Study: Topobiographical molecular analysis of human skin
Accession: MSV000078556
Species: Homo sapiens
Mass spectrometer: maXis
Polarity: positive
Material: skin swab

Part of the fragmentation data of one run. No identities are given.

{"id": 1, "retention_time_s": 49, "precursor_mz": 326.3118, "msms": [[285.2774, 100], [303.2821, 43], [286.2846, 29], [267.2654, 21], [268.2704, 16], [304.2925, 12], [137.1298, 11], [215.2007, 11], [267.2055, 10], [247.2171, 9], [195.1691, 8], [97.0984, 8], [181.1550, 8], [288.2881, 8], [125.1356, 7], [159.1390, 7], [249.2527, 6], [287.2791, 5]]}

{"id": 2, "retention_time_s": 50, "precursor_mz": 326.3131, "msms": [[285.2773, 100], [303.2906, 21], [267.2659, 17], [286.2823, 16], [111.1173, 12], [304.2888, 11], [247.2203, 11], [265.2471, 8], [123.1221, 7], [115.1441, 7], [131.0053, 6], [205.1908, 6], [263.8977, 6], [283.2636, 6], [103.0739, 6], [109.0965, 6], [145.1199, 6], [129.0850, 5], [165.1628, 5], [153.1631, 5], [181.1593, 5]]}

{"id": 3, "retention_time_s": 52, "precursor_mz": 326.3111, "msms": [[285.2780, 100], [286.2838, 33], [303.2886, 24], [267.2630, 19], [265.2495, 16], [117.0872, 12], [304.2855, 10], [103.0767, 8], [167.1824, 8], [131.1055, 7], [89.0577, 7], [265.8651, 7], [288.0452, 7], [171.1355, 6], [112.1199, 6], [125.1334, 6], [159.1415, 6], [215.1950, 6], [248.2467, 6], [266.2607, 6], [268.2921, 6], [287.2813, 6], [268.2657, 6]]}

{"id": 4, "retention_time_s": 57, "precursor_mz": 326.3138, "msms": [[285.2764, 100], [303.2879, 27], [286.2802, 22], [267.2641, 19], [268.2676, 13], [287.2846, 9], [304.2900, 9], [160.1425, 7], [137.1305, 6], [150.1345, 6], [167.1360, 6], [103.0747, 6], [201.1864, 6], [216.2052, 6], [155.1105, 5], [163.1276, 5], [177.1120, 5], [247.2362, 5], [283.2501, 5], [287.0370, 5], [305.3040, 5], [151.1467, 5], [243.2283, 5], [215.2050, 4]]}

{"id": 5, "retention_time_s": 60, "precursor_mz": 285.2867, "msms": [[103.0753, 100], [121.1014, 100], [247.2403, 88], [117.0904, 70], [95.0821, 66], [133.0843, 66], [165.1654, 61], [177.1614, 61], [125.0969, 60], [163.1501, 58], [149.1350, 57], [243.2304, 55], [139.1114, 54], [187.1671, 51], [201.1815, 49], [215.1982, 49], [135.1153, 48], [266.2495, 48], [265.2521, 46], [101.0601, 39], [173.1492, 37], [112.1220, 34], [219.1915, 34], [222.2278, 34], [131.1065, 33], [153.1311, 33], [199.1780, 33], [203.2049, 33]]}

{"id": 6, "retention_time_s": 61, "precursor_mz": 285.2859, "msms": [[129.0896, 100], [247.2456, 100], [103.0732, 95], [101.0601, 86], [181.1550, 86], [201.1824, 70], [266.2510, 70], [107.0841, 67], [121.1163, 60], [113.0587, 58], [126.1050, 58], [127.1497, 58], [137.1353, 58], [243.1794, 58], [140.1150, 56], [153.1336, 56], [173.1324, 56], [219.1981, 56], [223.2159, 56], [229.2129, 56], [249.2658, 56], [125.0910, 53], [154.1353, 53], [173.1602, 53], [215.2003, 53], [233.2107, 53], [242.9500, 53], [268.2607, 53]]}

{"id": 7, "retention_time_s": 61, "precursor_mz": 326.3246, "msms": [[285.2782, 100], [303.2912, 39], [267.2671, 29], [286.2829, 23], [304.2861, 14], [123.1164, 8], [268.2694, 8], [103.0696, 7], [247.2391, 7], [283.2770, 7], [249.2517, 7], [95.0862, 6], [165.1629, 6], [125.0956, 6], [137.1339, 5], [153.1230, 5], [159.1371, 5], [184.1310, 5], [195.1775, 5], [250.2570, 5], [201.1828, 5], [97.1024, 4], [115.0802, 4], [125.1312, 4], [244.2316, 4], [237.8701, 4], [281.9201, 4], [287.2831, 4]]}

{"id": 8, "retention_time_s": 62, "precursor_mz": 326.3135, "msms": [[285.2779, 100], [286.2809, 23], [303.2913, 16], [267.2670, 11], [109.1031, 7], [287.2820, 7], [268.2663, 6], [247.2435, 5], [123.1155, 5], [159.1368, 5], [249.2533, 5], [215.2079, 5], [111.1152, 5], [177.1649, 5], [253.9742, 4], [95.0860, 4], [113.1327, 3], [99.1169, 3], [201.1876, 3], [280.9261, 3], [191.1791, 3], [303.7307, 3], [103.0751, 3], [137.1336, 3], [107.0812, 3], [141.1643, 3], [207.2006, 3], [283.2716, 3]]}

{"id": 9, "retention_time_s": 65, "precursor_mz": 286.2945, "msms": [[103.0754, 100], [117.0897, 49], [191.1838, 46], [210.1913, 45], [135.1187, 41], [205.1842, 41], [177.1650, 38], [131.1078, 37], [125.0946, 33], [159.1553, 30], [107.0840, 28], [149.1297, 28], [153.1283, 27], [229.2114, 26], [111.1168, 24], [123.1142, 24], [209.1858, 24], [228.2127, 24], [230.2248, 23], [125.1312, 22], [165.1654, 22], [176.9163, 22], [163.1264, 21], [163.1456, 21], [187.1695, 21], [197.1546, 21], [215.1993, 21], [226.2141, 21]]}

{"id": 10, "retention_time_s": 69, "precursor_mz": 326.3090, "msms": [[285.2775, 100], [303.2891, 38], [267.2671, 28], [286.2799, 27], [109.0977, 19], [123.1167, 12], [215.2009, 10], [165.1668, 9], [103.0738, 7], [304.2890, 7], [183.1826, 7], [285.0667, 7], [201.1849, 6], [224.8317, 6], [117.0862, 6], [127.9856, 6], [305.2866, 6], [287.2899, 6], [95.0814, 5], [104.0783, 5], [112.1179, 5], [115.9798, 5], [151.1427, 5], [182.9594, 5], [97.0974, 5], [111.1222, 5], [131.1069, 5], [297.0461, 5]]}

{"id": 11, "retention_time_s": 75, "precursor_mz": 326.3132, "msms": [[285.2781, 100], [286.2806, 30], [267.2687, 20], [303.2909, 17], [109.1023, 11], [209.1859, 9], [287.0340, 7], [304.2878, 7], [97.1024, 6], [102.0600, 6], [177.1095, 6], [187.1693, 6], [287.2792, 6], [101.0662, 6], [111.1168, 6], [205.1796, 6], [205.1996, 6], [268.2765, 6], [181.1514, 5], [253.2146, 5], [288.9504, 5], [103.0755, 5], [123.1179, 5], [124.1126, 5], [141.1644, 5], [154.1342, 5], [211.1314, 5], [227.1961, 5]]}

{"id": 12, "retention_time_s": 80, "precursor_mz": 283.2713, "msms": [[117.0895, 100], [109.1001, 74], [111.0804, 65], [153.1238, 61], [149.1325, 56], [187.1661, 53], [152.9467, 51], [246.2274, 51], [111.1167, 47], [215.2014, 47], [95.0877, 46], [101.0642, 46], [115.1132, 44], [145.1214, 44], [242.9564, 44], [127.1476, 42], [191.1816, 42], [209.1083, 42], [164.1559, 40], [164.9152, 40], [205.1787, 40], [223.2011, 40], [126.1385, 39], [212.9610, 39], [219.2299, 39], [229.2207, 39], [244.2348, 39], [125.0963, 37]]}

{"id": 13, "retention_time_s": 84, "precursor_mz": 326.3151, "msms": [[285.2775, 100], [303.2861, 30], [286.2805, 26], [187.1716, 11], [109.1027, 10], [173.1471, 10], [267.2659, 8], [305.3045, 7], [247.2405, 6], [115.1143, 6], [191.1626, 6], [153.1286, 6], [287.2628, 6], [312.3002, 6], [178.1693, 5], [248.9112, 5], [304.2946, 4], [249.2568, 4]]}

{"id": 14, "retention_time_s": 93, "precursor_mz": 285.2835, "msms": [[247.2392, 100], [121.0981, 77], [111.0844, 64], [103.0760, 59], [209.1885, 59], [201.1834, 56], [113.0946, 45], [205.1832, 41], [107.0869, 39], [154.0945, 39], [204.8719, 39], [101.0567, 36], [163.1476, 36], [177.1691, 36], [135.1211, 35], [167.1473, 35], [181.2020, 35], [261.9440, 35], [115.1142, 32], [117.0918, 32], [136.1197, 32], [185.1737, 32], [219.1914, 32], [223.2335, 32], [106.0386, 30], [141.0674, 30], [196.9228, 30], [216.1964, 30]]}

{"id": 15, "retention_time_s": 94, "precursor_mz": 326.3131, "msms": [[285.2784, 100], [303.2878, 26], [286.2826, 21], [267.2651, 16], [109.1015, 15], [287.2784, 14], [249.2590, 9], [145.1151, 7], [123.1151, 6], [137.1302, 6], [195.1913, 6], [125.1329, 6], [201.1872, 6], [121.0965, 6], [169.1572, 6], [160.1526, 6], [177.1517, 6], [265.2526, 6], [153.1272, 5], [159.1427, 5], [215.2007, 5], [244.1010, 5], [173.1523, 4]]}

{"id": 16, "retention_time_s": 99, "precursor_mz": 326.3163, "msms": [[285.2767, 100], [286.2837, 23], [303.2876, 21], [247.2453, 11], [267.2701, 11], [265.2503, 7], [125.1356, 7], [285.3353, 7], [127.1475, 7], [139.1144, 7], [111.1170, 6], [215.1995, 6], [264.9128, 6], [280.9328, 6], [123.1158, 6], [173.1550, 6], [95.0930, 5], [247.2234, 5], [268.2661, 4], [243.2371, 4]]}

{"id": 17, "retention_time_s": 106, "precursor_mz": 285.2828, "msms": [[215.1966, 100], [103.0743, 92], [139.1124, 89], [125.0968, 84], [201.1847, 81], [265.2521, 80], [97.1019, 70], [135.1116, 70], [117.0907, 67], [107.0850, 64], [159.1348, 64], [149.1358, 58], [163.1462, 58], [248.2436, 58], [145.1212, 56], [115.0780, 55], [205.1787, 50], [283.2657, 48], [131.1100, 47], [247.2438, 47], [124.1258, 41], [97.0606, 39], [122.1095, 39], [155.1403, 38], [181.1569, 38], [219.2210, 38], [111.1156, 36], [139.1472, 36]]}

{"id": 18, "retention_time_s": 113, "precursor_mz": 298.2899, "msms": [[257.2464, 100], [275.2571, 35], [258.2497, 27], [239.2349, 13], [221.2255, 11], [267.9437, 9], [219.2090, 8], [135.1148, 8], [141.1666, 8], [150.1247, 7], [209.1828, 7], [256.9145, 7], [109.0995, 7], [137.1399, 7], [162.1970, 7], [123.1133, 6], [205.0797, 6], [216.0532, 6], [233.0314, 6], [276.2554, 5]]}

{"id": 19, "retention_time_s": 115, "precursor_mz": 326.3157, "msms": [[285.2766, 100], [303.2867, 35], [286.2806, 19], [267.2663, 13], [103.0768, 11], [215.2002, 9], [287.2896, 9], [149.1325, 7], [95.0840, 6], [117.0939, 6], [151.1466, 6], [295.2052, 6], [153.1310, 5], [227.1987, 5], [249.2571, 5], [121.1006, 5], [141.1642, 5], [308.9642, 5], [163.1377, 5], [177.1622, 5], [199.1751, 5], [216.9249, 5], [268.2724, 5], [245.1831, 5], [265.2462, 5], [247.2343, 4], [304.2899, 4], [109.1016, 3]]}

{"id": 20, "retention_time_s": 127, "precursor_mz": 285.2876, "msms": [[153.1266, 100], [163.1495, 58], [135.1141, 57], [215.1958, 51], [149.1313, 49], [187.1660, 49], [133.0842, 47], [125.0955, 46], [117.1108, 43], [181.1592, 43], [280.9560, 42], [139.1119, 36], [101.0541, 33], [94.0720, 32], [103.0715, 32], [141.1288, 32], [191.1714, 31], [247.2379, 31], [97.9839, 29], [131.1045, 29], [167.1103, 29], [241.2145, 29], [105.0774, 28], [111.0805, 28], [159.1388, 28], [177.1728, 28], [244.0574, 28], [249.0397, 28]]}

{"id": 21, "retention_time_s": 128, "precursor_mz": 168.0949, "msms": [[149.1175, 100], [117.0901, 18], [150.1183, 12], [131.1079, 9], [132.1091, 9], [118.0931, 8], [128.0683, 8], [148.0832, 8], [144.9547, 7], [153.9688, 7], [147.0375, 7], [166.1481, 7]]}

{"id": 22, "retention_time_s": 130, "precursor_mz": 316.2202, "msms": [[171.0977, 100], [149.0581, 17], [184.1687, 13], [124.1213, 8], [105.0347, 7], [204.1299, 7], [102.0900, 7], [314.2215, 7], [190.8741, 6], [177.0869, 6], [225.9181, 6], [242.9438, 6], [225.0748, 6]]}

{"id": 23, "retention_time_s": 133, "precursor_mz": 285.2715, "msms": [[103.0713, 100], [181.1628, 74], [229.2158, 63], [117.0918, 60], [121.1002, 55], [139.1087, 53], [219.1913, 47], [95.0871, 38], [177.1632, 38], [109.1026, 35], [275.0059, 34], [149.1421, 32], [135.1169, 30], [247.2392, 30], [110.8938, 29], [123.0801, 29], [153.1287, 29], [233.2074, 29], [265.2459, 29], [111.1170, 28], [209.1022, 28], [101.0596, 26], [123.1154, 26], [181.1966, 26], [199.1638, 26], [125.0948, 25], [167.1474, 25], [173.1556, 25]]}

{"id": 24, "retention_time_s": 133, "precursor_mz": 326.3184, "msms": [[285.2775, 100], [303.2871, 30], [286.2821, 28], [123.1161, 18], [287.2761, 16], [201.1856, 11], [267.2712, 10], [116.0782, 9], [95.0861, 8], [304.2910, 8], [137.1328, 7], [157.1225, 7], [165.1652, 7], [187.1689, 7], [237.8727, 7], [125.1333, 6], [141.1760, 6], [169.1985, 6], [249.2518, 6], [131.1053, 6], [163.1427, 6], [173.1522, 6], [243.0582, 6], [265.2595, 5], [305.2967, 5]]}

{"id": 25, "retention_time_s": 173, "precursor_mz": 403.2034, "msms": [[185.1139, 100], [186.1195, 18], [257.0609, 13], [183.1020, 9], [203.0832, 8], [237.1010, 8], [333.1124, 8], [269.0842, 7], [313.1266, 7], [363.2019, 7], [400.9406, 7], [239.0575, 5]]}

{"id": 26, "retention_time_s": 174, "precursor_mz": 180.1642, "msms": [[163.1330, 100], [154.0742, 45], [107.0707, 40], [126.0428, 29], [164.1348, 17], [101.0953, 12], [163.0279, 11], [119.0529, 11], [108.0748, 10], [145.1195, 10], [98.9745, 9], [175.0641, 8], [145.0170, 8], [129.0258, 7], [141.0678, 7], [100.9903, 6], [157.0520, 6], [110.0480, 6], [167.0600, 6], [149.0472, 5], [104.0312, 4], [128.0605, 4], [132.0584, 4], [176.0660, 4], [160.0903, 3], [131.0350, 3], [161.0527, 3], [169.1031, 3]]}

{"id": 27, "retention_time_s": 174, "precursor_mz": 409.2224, "msms": [[247.0843, 100], [265.0960, 35], [149.0486, 12], [363.2089, 11], [131.0373, 10], [193.0742, 10], [201.0802, 9], [219.0877, 8], [266.1059, 8], [111.0104, 8], [129.0212, 7], [245.0652, 7], [175.0667, 7], [248.0897, 7], [147.0326, 6], [354.1131, 4], [267.0974, 4], [391.0108, 4], [113.0250, 4], [154.0552, 4], [158.0538, 4], [249.0875, 4], [145.0195, 4], [165.0493, 4], [176.0686, 4], [157.0506, 4], [186.1248, 4], [351.2233, 4]]}

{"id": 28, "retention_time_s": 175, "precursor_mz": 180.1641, "msms": [[163.1326, 100], [107.0698, 83], [163.0282, 32], [164.1370, 26], [145.0149, 23], [154.0756, 23], [128.0610, 20], [119.0549, 16], [126.0433, 13], [175.0650, 10], [89.0578, 10], [145.1242, 10], [147.0296, 9], [101.0959, 8], [104.0338, 7], [101.0402, 7], [141.0676, 6], [96.9399, 6], [132.0634, 6], [177.9970, 5], [98.9765, 5], [111.0116, 5], [110.0456, 5], [115.9820, 5], [125.0357, 5]]}

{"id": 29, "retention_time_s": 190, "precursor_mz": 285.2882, "msms": [[125.0912, 100], [153.0894, 77], [125.9644, 71], [103.0788, 66], [244.2224, 66], [265.0943, 63], [190.9182, 60], [215.2010, 57], [245.9592, 57], [259.9499, 57], [273.0285, 57], [219.0945, 54], [224.0247, 54], [261.9797, 54], [283.0765, 54], [283.1773, 54], [247.2435, 40]]}

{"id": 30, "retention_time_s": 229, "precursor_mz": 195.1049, "msms": [[105.0332, 100], [123.0436, 24], [106.0363, 18], [103.0141, 10], [156.9570, 7], [178.0950, 7], [177.0870, 5]]}

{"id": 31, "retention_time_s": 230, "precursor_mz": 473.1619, "msms": [[297.0627, 100], [279.0533, 63], [178.9995, 22], [215.0293, 17], [298.0662, 17], [160.9931, 11], [179.8718, 10], [197.0112, 10], [427.1438, 10], [332.9926, 9], [309.0099, 9], [360.0714, 9], [117.0001, 8], [341.0991, 8], [143.9869, 8], [280.2169, 8], [123.0803, 7], [234.9506, 7], [281.0662, 7], [281.1429, 7], [299.0575, 7], [217.0832, 7], [279.1562, 7], [454.0961, 7], [280.0536, 6], [315.0792, 6], [277.9193, 5]]}

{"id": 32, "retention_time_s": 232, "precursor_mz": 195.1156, "msms": [[105.0328, 100], [123.0444, 20], [106.0364, 12], [176.0685, 5], [189.0519, 5], [171.9772, 5], [154.9720, 4], [107.0710, 4], [160.9411, 4], [177.0876, 3]]}

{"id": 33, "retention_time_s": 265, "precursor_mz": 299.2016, "msms": [[257.2461, 100], [182.1140, 76], [278.1255, 67], [137.1307, 36], [276.0840, 28], [258.2460, 25], [275.2551, 24], [103.0748, 20], [283.0464, 19], [118.0920, 18], [139.1449, 18], [185.1063, 18], [125.0957, 18], [260.0781, 18], [123.1134, 17], [183.0347, 17], [236.2446, 17], [242.1091, 17], [110.9714, 16], [187.1678, 16], [297.2315, 16], [277.0964, 14], [239.2408, 13], [260.1318, 13]]}

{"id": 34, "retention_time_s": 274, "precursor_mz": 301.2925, "msms": [[240.2316, 100], [241.2366, 29], [259.2578, 8], [129.9697, 7], [151.0372, 7], [115.1121, 7], [179.1366, 7], [299.2672, 7], [217.0861, 6], [261.1242, 6], [121.9667, 6], [282.0169, 6], [242.2360, 5]]}

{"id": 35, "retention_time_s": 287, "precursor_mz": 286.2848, "msms": [[268.2570, 100], [226.9353, 70], [115.0759, 57], [101.0581, 55], [145.1247, 52], [149.1326, 52], [95.0814, 50], [106.0837, 48], [248.2592, 48], [270.2660, 48], [137.0981, 45], [247.8866, 43], [220.9065, 39]]}

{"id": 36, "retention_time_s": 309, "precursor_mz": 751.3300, "msms": [[437.1931, 100], [438.1970, 24], [439.2005, 11], [415.2070, 10], [417.2455, 8], [337.1031, 8], [132.9559, 7], [119.0791, 6], [337.1740, 6], [432.2415, 6], [306.8780, 6], [223.1059, 6], [285.9501, 6], [365.9311, 6], [520.0820, 6], [629.1283, 6], [724.1019, 6]]}

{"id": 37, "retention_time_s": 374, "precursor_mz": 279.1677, "msms": [[149.0226, 100], [168.9233, 16], [167.0321, 13], [109.1027, 9], [121.0276, 9], [150.0311, 9], [279.1642, 9], [165.1628, 9], [166.0352, 9], [213.9364, 9], [231.9329, 9], [129.0918, 8], [149.9068, 8], [213.9138, 5]]}

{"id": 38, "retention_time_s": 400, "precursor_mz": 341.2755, "msms": [[163.0738, 100], [213.0074, 77], [119.0857, 70], [278.0412, 70], [145.0193, 67], [237.8730, 67], [228.8922, 63], [270.8677, 63], [289.0922, 63], [298.9474, 63], [105.0307, 43]]}

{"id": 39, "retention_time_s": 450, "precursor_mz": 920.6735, "msms": [[789.9928, 100], [677.9766, 79], [565.9622, 75], [453.9507, 66], [250.9128, 56], [342.9242, 42], [247.9325, 38], [678.9659, 35], [451.9571, 34], [543.9549, 30], [341.9350, 28], [433.9449, 28], [256.9672, 27], [566.9766, 27], [132.9972, 26], [321.9324, 25], [657.9820, 25], [676.9600, 24], [678.0381, 23], [279.9592, 22], [319.9328, 22], [320.1986, 22], [229.9251, 21], [320.9141, 21], [583.9714, 21], [769.9986, 21], [808.0020, 21], [182.9701, 20]]}

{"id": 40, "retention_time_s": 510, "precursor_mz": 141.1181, "msms": [[112.0860, 100], [116.9732, 37], [113.0914, 19], [115.9650, 16]]}

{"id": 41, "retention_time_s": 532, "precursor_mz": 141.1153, "msms": [[141.1130, 100], [112.0871, 26], [116.9725, 8], [123.0671, 7], [98.0705, 6], [118.9664, 6], [128.9598, 5]]}

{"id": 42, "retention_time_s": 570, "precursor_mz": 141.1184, "msms": [[112.0873, 100], [113.0876, 14], [99.0495, 13], [116.9708, 13], [121.9688, 12]]}
